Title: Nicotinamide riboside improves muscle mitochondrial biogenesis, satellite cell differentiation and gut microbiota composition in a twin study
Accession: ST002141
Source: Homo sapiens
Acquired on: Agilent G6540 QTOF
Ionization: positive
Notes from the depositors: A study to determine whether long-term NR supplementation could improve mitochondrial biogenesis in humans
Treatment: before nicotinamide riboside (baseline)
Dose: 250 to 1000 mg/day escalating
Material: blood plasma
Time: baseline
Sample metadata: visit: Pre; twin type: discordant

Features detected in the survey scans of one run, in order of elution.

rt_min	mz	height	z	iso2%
2.06	156.111	5.2e2	-	-
2.06	128.071	5.1e2	-	-
2.06	440.384	4.3e2	-	-
2.07	384.349	9.4e2	-	-
2.07	601.470	5.9e2	-	-
2.07	180.103	5.6e2	-	-
2.07	365.343	5.4e2	-	-
2.07	223.218	5.1e2	-	-
2.07	256.263	5.1e2	-	-
2.07	200.165	5.0e2	-	-
2.07	110.060	4.3e2	-	-
2.08	289.294	1.1e3	-	-
2.08	358.208	7.4e2	-	-
2.08	172.097	6.3e2	-	-
2.08	213.196	4.5e2	-	-
2.09	130.050	1.8e3	-	-
2.09	310.166	1.7e3	-	-
2.09	551.210	9.6e2	-	-
2.09	159.153	9.0e2	-	-
2.09	157.134	6.8e2	-	-
2.09	247.109	5.7e2	-	-
2.09	378.178	5.6e2	-	-
2.09	308.115	5.3e2	-	-
2.09	296.159	5.1e2	-	-
2.09	746.558	5.1e2	-	-
2.09	358.093	4.8e2	-	-
2.09	112.050	4.7e2	-	-
2.09	301.139	4.6e2	-	-
2.10	310.170	2.0e3	-	-
2.10	312.325	1.3e3	-	-
2.10	248.091	9.2e2	-	-
2.10	378.327	6.1e2	-	-
2.10	522.259	5.5e2	-	-
2.10	312.162	5.2e2	-	-
2.10	234.221	4.9e2	-	-
2.10	148.112	4.2e2	-	-
2.11	664.457	1.2e3	-	-
2.11	257.225	7.0e2	-	-
2.11	319.284	5.4e2	-	-
2.11	136.051	4.9e2	-	-
2.12	199.130	7.3e2	-	-
2.12	364.307	4.7e2	-	-
2.13	126.066	9.5e2	-	-
2.13	122.055	5.0e2	-	-
2.13	123.093	4.8e2	-	-
2.13	201.101	4.4e2	-	-
2.13	131.162	4.1e2	-	-
2.14	174.125	6.2e2	-	-
2.15	314.181	8.2e2	-	-
2.15	166.072	6.9e2	-	-
2.15	492.816	4.7e2	-	-
2.15	111.054	4.5e2	-	-
2.15	516.249	4.5e2	-	-
2.15	174.123	4.4e2	-	-
2.16	298.115	2.2e3	-	-
2.16	384.345	1.2e3	-	-
2.16	955.578	7.8e2	1	-
2.16	115.086	6.5e2	-	-
2.16	577.211	6.2e2	-	-
2.16	364.144	5.6e2	-	-
2.16	569.186	5.2e2	-	-
2.16	567.181	4.9e2	-	-
2.16	141.101	4.2e2	-	-
2.17	568.187	8.5e2	-	-
2.17	148.043	6.2e2	-	-
2.17	226.178	6.0e2	-	-
2.17	111.091	4.2e2	-	-
2.18	468.389	2.1e3	-	-
2.18	237.233	6.6e2	-	-
2.18	155.118	5.8e2	-	-
2.18	675.676	5.3e2	-	-
2.18	242.220	4.6e2	-	-
2.19	144.102	1.5e3	-	-
2.19	245.186	1.3e3	-	-
2.19	697.339	8.5e2	-	-
2.19	391.339	6.0e2	-	-
2.19	392.246	4.2e2	-	-
2.19	346.130	4.1e2	-	-
2.20	382.378	8.3e2	-	-
2.20	312.157	4.9e2	-	-
2.20	313.276	4.1e2	-	-
2.20	251.182	4.1e2	-	-
2.21	224.130	7.5e2	-	-
2.21	391.284	7.2e2	-	-
2.21	363.312	6.1e2	-	-
2.21	226.181	6.0e2	-	-
2.21	59.060	5.9e2	-	-
2.21	230.141	5.8e2	-	-
2.22	318.181	5.5e2	-	-
2.22	174.954	4.6e2	-	-
2.22	223.988	4.6e2	-	-
2.22	386.125	4.3e2	-	-
2.23	381.340	6.6e2	-	-
2.23	498.260	4.5e2	-	-
2.23	222.113	4.3e2	-	-
2.23	422.348	4.1e2	-	-
2.24	195.149	6.1e2	-	-
2.24	309.298	5.9e2	-	-
2.24	470.811	5.7e2	-	-
2.25	271.094	1.3e3	-	-
2.25	644.492	7.5e2	-	-
2.25	89.060	5.0e2	-	-
2.25	538.537	4.9e2	-	-
2.25	159.067	4.2e2	-	-
2.26	200.140	9.3e2	-	-
2.26	452.276	9.0e2	-	-
2.26	181.133	7.4e2	-	-
2.26	211.167	4.4e2	-	-
2.26	158.068	4.2e2	-	-
2.27	119.090	5.7e2	-	-
2.27	256.174	5.3e2	-	-
2.27	171.149	5.3e2	-	-
2.27	199.180	4.8e2	-	-
2.27	107.070	4.6e2	-	-
2.28	90.091	1.3e3	-	-
2.28	296.149	1.1e3	-	-
2.28	257.222	6.0e2	-	-
2.28	122.054	4.9e2	-	-
2.29	288.290	1.9e3	-	-
2.29	155.118	4.5e2	-	-
2.30	702.536	7.1e2	-	-
2.30	708.506	6.0e2	-	-
2.30	202.179	4.6e2	-	-
2.30	147.984	4.5e2	-	-
2.30	354.339	4.5e2	-	-
2.31	242.223	6.8e2	-	-
2.31	297.151	5.3e2	-	-
2.31	659.516	4.2e2	-	-
2.31	157.170	4.2e2	-	-
2.32	333.300	1.1e3	-	-
2.32	300.202	4.6e2	-	-
2.32	358.089	4.3e2	-	-
2.32	272.230	4.1e2	-	-
2.33	243.207	5.4e2	-	-
2.33	213.143	4.6e2	-	-
2.33	299.141	4.1e2	-	-
2.34	384.347	1.4e3	-	-
2.34	382.379	9.0e2	-	-
2.34	466.298	6.4e2	-	-
2.34	199.128	5.9e2	-	-
2.34	302.196	4.7e2	-	-
2.34	585.477	4.3e2	-	-
2.34	298.048	4.2e2	-	-
2.35	571.457	8.0e2	-	-
2.35	251.152	4.8e2	-	-
2.36	351.329	6.6e2	-	-
2.36	229.200	6.3e2	-	-
2.36	280.237	4.3e2	-	-
2.37	250.144	1.3e3	-	-
2.37	236.939	7.5e2	-	-
2.37	440.356	5.6e2	-	-
2.38	336.314	1.1e3	-	-
2.38	270.155	6.2e2	-	-
2.38	454.373	6.1e2	-	-
2.38	131.162	5.8e2	-	-
2.38	675.673	4.6e2	-	-
2.39	174.954	5.7e2	-	-
2.39	226.177	5.3e2	-	-
2.39	364.306	4.1e2	-	-
2.40	311.314	1.0e3	-	-
2.40	524.370	5.1e2	-	-
2.41	923.007	6.8e2	-	-
2.41	171.151	5.2e2	-	-
2.41	256.170	4.1e2	-	-
2.42	237.234	5.8e2	-	-
2.46	229.199	7.1e2	-	-
2.46	131.929	4.5e2	-	-
2.47	201.102	5.5e2	-	-
2.47	214.180	5.3e2	-	-
2.47	244.261	4.5e2	-	-
2.47	283.178	4.1e2	-	-
2.48	282.278	7.8e2	-	-
2.48	158.962	5.9e2	-	-
2.48	162.128	5.3e2	-	-
2.48	146.118	5.2e2	-	-
2.48	150.126	4.8e2	-	-
2.48	352.318	4.5e2	-	-
2.49	300.203	5.0e2	-	-
2.50	272.234	6.9e2	-	-
2.50	466.316	5.7e2	-	-
2.50	672.523	4.3e2	-	-
2.50	256.175	4.2e2	-	-
2.50	262.254	4.1e2	-	-
2.51	227.172	9.3e2	-	-
2.51	158.117	7.8e2	-	-
2.51	448.303	5.8e2	-	-
2.51	428.380	5.4e2	-	-
2.51	79.989	4.5e2	-	-
2.51	488.299	4.4e2	-	-
2.52	537.535	1.2e3	-	-
2.52	381.343	5.9e2	-	-
2.52	449.308	4.1e2	-	-
2.53	266.224	8.7e2	-	-
2.53	707.491	7.3e2	-	-
2.53	257.221	6.0e2	-	-
2.53	195.185	5.5e2	-	-
2.54	512.418	1.7e3	-	-
2.54	615.486	7.2e2	-	-
2.54	256.264	5.5e2	-	-
2.55	195.148	5.2e2	-	-
